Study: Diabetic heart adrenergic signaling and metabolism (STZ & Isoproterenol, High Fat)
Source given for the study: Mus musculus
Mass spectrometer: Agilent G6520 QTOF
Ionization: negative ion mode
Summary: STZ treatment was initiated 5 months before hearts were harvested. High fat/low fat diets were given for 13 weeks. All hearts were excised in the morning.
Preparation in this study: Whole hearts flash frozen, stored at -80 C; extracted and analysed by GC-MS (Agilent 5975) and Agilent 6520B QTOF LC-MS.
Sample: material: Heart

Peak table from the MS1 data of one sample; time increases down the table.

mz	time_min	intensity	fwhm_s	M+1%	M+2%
472.250	26.45	1.3e3	13	-	-
516.291	26.45	1.1e3	10	-	-
611.326	26.45	9.8e2	19	-	-
541.279	26.45	9.8e2	9	-	-
576.299	26.45	9.4e2	10	-	-
500.264	26.45	8.9e2	12	-	-
578.305	26.45	8.0e2	6	-	-
569.290	26.45	7.0e2	10	-	-
470.258	26.47	1.3e3	24	-	-
575.309	26.47	1.2e3	12	-	-
532.288	26.47	1.1e3	9	-	-
549.285	26.47	9.7e2	10	-	-
500.270	26.47	9.4e2	11	-	-
291.106	26.47	7.2e2	7	-	-
520.287	26.47	6.9e2	10	-	-
513.289	26.49	1.4e3	12	-	-
649.354	26.49	1.4e3	13	-	-
707.367	26.49	1.3e3	11	-	-
626.337	26.49	1.2e3	6	-	-
531.291	26.49	1.2e3	11	-	-
543.295	26.49	1.2e3	6	-	-
547.307	26.49	1.0e3	26	-	-
270.904	26.49	1.0e3	4	-	-
588.327	26.49	1.0e3	13	-	-
577.307	26.49	9.5e2	9	-	-
235.926	26.49	9.2e2	49	-	-
602.327	26.49	9.2e2	13	-	-
556.316	26.49	9.0e2	7	-	-
511.284	26.49	9.0e2	15	-	-
1040.035	26.49	8.5e2	31	-	-
596.311	26.49	8.3e2	5	-	-
597.325	26.49	8.3e2	9	-	-
318.892	26.49	8.2e2	14	-	-
460.285	26.50	1.4e3	14	-	-
486.264	26.50	1.4e3	6	-	-
676.357	26.50	1.3e3	15	-	-
633.363	26.50	1.3e3	18	-	-
293.896	26.50	1.3e3	8	-	-
638.340	26.50	1.3e3	13	-	-
528.279	26.50	1.2e3	8	-	-
